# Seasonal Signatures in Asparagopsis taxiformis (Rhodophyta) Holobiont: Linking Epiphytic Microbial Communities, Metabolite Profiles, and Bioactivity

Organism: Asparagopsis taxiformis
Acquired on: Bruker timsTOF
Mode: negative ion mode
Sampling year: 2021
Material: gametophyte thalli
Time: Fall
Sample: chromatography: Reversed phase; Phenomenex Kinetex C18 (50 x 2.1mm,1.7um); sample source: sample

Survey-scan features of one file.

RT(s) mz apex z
411 518.650 2.2e3 -
411 520.648 2.2e3 -
411 317.215 1.7e3 -
411 330.802 1.7e3 -
411 138.875 1.3e3 -
412 182.825 3.7e3 -
412 498.931 3.1e3 -
412 359.186 2.3e3 -
412 525.380 2.3e3 -
412 603.012 1.8e3 -
412 688.914 1.2e3 -
414 628.511 4.0e3 -
414 624.515 3.9e3 -
414 320.840 3.7e3 -
414 640.527 3.4e3 -
414 768.439 3.1e3 -
414 247.171 3.0e3 -
414 568.593 2.7e3 -
414 558.603 2.7e3 -
414 776.431 2.7e3 -
414 720.455 2.0e3 -
414 686.494 1.9e3 -
414 453.285 1.4e3 -
416 365.233 3.4e3 -
416 324.837 3.3e3 -
416 268.947 2.5e3 -
417 533.069 3.3e3 -
418 738.526 2.4e3 -
418 318.218 1.9e3 -
420 298.247 2.8e3 -
422 305.216 4.2e3 -
422 397.125 3.9e3 -
422 404.762 3.6e3 -
423 208.908 1.8e3 -
423 443.141 1.3e3 -
426 274.181 2.8e3 -
426 356.740 2.8e3 -
426 362.734 2.7e3 -
426 614.732 2.6e3 -
426 563.307 2.3e3 -
426 197.118 1.9e3 -
426 748.970 1.8e3 -
426 668.942 1.6e3 -
427 339.254 3.1e3 -
427 442.796 2.0e3 -
427 444.794 1.9e3 -
428 271.228 1.8e3 -
428 666.943 1.8e3 -
428 136.892 1.5e3 -
429 603.047 2.0e3 -
430 445.125 1.2e3 -
432 197.155 2.9e3 -
432 351.218 2.6e3 -
432 449.254 1.5e3 -
433 263.166 4.0e3 -
433 235.134 2.1e3 -
433 796.853 1.5e3 -
434 752.914 1.9e3 -
435 560.696 2.7e3 -
435 842.840 2.5e3 -
435 460.979 2.3e3 -
435 562.695 2.2e3 -
435 558.699 1.8e3 -
435 794.855 1.7e3 -
435 814.854 1.5e3 -
435 583.086 1.5e3 -
435 545.112 1.4e3 -
436 547.110 2.7e3 -
436 385.260 2.4e3 -
436 555.296 1.5e3 -
436 549.108 1.4e3 -
437 736.910 1.6e3 -
438 675.044 1.4e3 -
438 639.067 1.4e3 -
440 295.228 2.7e3 -
440 383.244 2.5e3 -
441 353.233 2.2e3 -
444 459.175 4.1e3 -
444 283.228 1.9e3 -
444 469.281 1.7e3 -
444 144.965 1.6e3 -
444 690.928 1.3e3 -
445 461.173 3.8e3 -
445 485.282 3.2e3 -
445 668.955 1.4e3 -
446 872.851 2.6e3 -
450 335.218 2.6e3 -
450 764.920 2.2e3 -
450 566.063 2.0e3 -
451 447.140 1.7e3 -
452 665.084 2.6e3 -
452 595.045 2.3e3 -
452 437.291 2.2e3 -
452 121.030 1.7e3 -
452 253.218 1.7e3 -
452 390.816 1.4e3 -
452 597.041 1.4e3 -
452 670.958 1.3e3 -
453 605.063 2.0e3 -
453 844.856 1.6e3 -
453 677.061 1.5e3 -
453 469.122 1.3e3 -
454 313.239 2.5e3 -
454 701.060 2.5e3 -
454 752.920 2.4e3 -
455 569.622 1.8e3 -
456 369.301 3.9e3 -
458 830.008 2.3e3 -
458 419.151 2.1e3 -
458 383.175 1.4e3 -
459 401.149 3.3e3 -
459 399.152 3.3e3 -
459 345.247 3.1e3 -
459 136.878 1.2e3 -
460 393.265 2.7e3 -
461 381.231 3.8e3 -
462 164.084 3.1e3 -
462 371.317 2.8e3 -
462 471.161 2.1e3 -
462 531.182 2.0e3 -
462 286.740 1.7e3 -
463 507.137 3.4e3 -
463 876.800 2.9e3 -
464 768.871 2.3e3 -
464 186.926 1.8e3 -
465 770.868 1.5e3 -
466 288.779 2.9e3 -
466 241.217 1.2e3 -
467 357.254 3.6e3 -
467 321.211 2.7e3 -
469 263.166 3.6e3 -
469 469.284 1.9e3 -
470 425.156 3.3e3 -
470 611.011 1.8e3 -
470 208.908 1.7e3 -
471 299.259 2.4e3 -
471 644.990 1.1e3 -
472 433.259 4.0e3 -
472 570.872 1.4e3 -
473 391.249 2.8e3 -
473 571.187 2.7e3 -
473 535.210 2.4e3 -
473 569.189 2.3e3 -
473 138.875 1.4e3 -
475 588.669 3.0e3 -
475 594.663 2.8e3 -
476 694.934 4.1e3 -
476 692.937 3.5e3 -
476 696.932 2.6e3 -
476 650.779 1.1e3 -
477 824.941 2.7e3 -
477 788.964 1.9e3 -
477 648.782 1.2e3 -
477 728.945 1.2e3 -
478 134.973 1.4e3 -
479 533.153 2.1e3 -
479 557.497 1.9e3 -
479 513.304 1.5e3 -
479 210.887 1.4e3 -
481 545.088 2.9e3 -
482 368.844 2.6e3 -
482 383.174 2.2e3 -
482 392.256 2.1e3 -
483 583.186 2.5e3 -
484 876.801 2.5e3 -
484 411.141 1.8e3 -
484 472.912 1.5e3 -
485 623.075 4.1e3 -
485 393.264 3.9e3 -
485 353.233 3.2e3 -
485 126.921 2.9e3 -
485 335.223 2.5e3 -
485 376.185 2.3e3 -
487 124.924 2.4e3 -
487 378.184 2.2e3 -
487 436.207 1.8e3 -
488 443.301 3.0e3 -
488 138.940 1.9e3 -
488 140.938 1.8e3 -
488 459.311 1.5e3 -
488 438.204 1.3e3 -
489 487.074 3.8e3 -
489 144.996 3.5e3 -
489 483.080 3.5e3 -
489 543.345 2.4e3 -
489 296.260 2.0e3 -
490 327.290 2.3e3 -
492 489.183 3.4e3 -
492 487.184 2.6e3 -
492 453.203 2.4e3 -
492 511.228 2.0e3 -
493 165.041 3.6e3 -
493 451.206 2.6e3 -
493 431.302 2.2e3 -
494 513.226 1.9e3 -
494 557.154 1.4e3 -
496 443.141 2.6e3 -
497 311.259 2.0e3 -
498 511.328 2.2e3 -
500 732.894 3.0e3 -
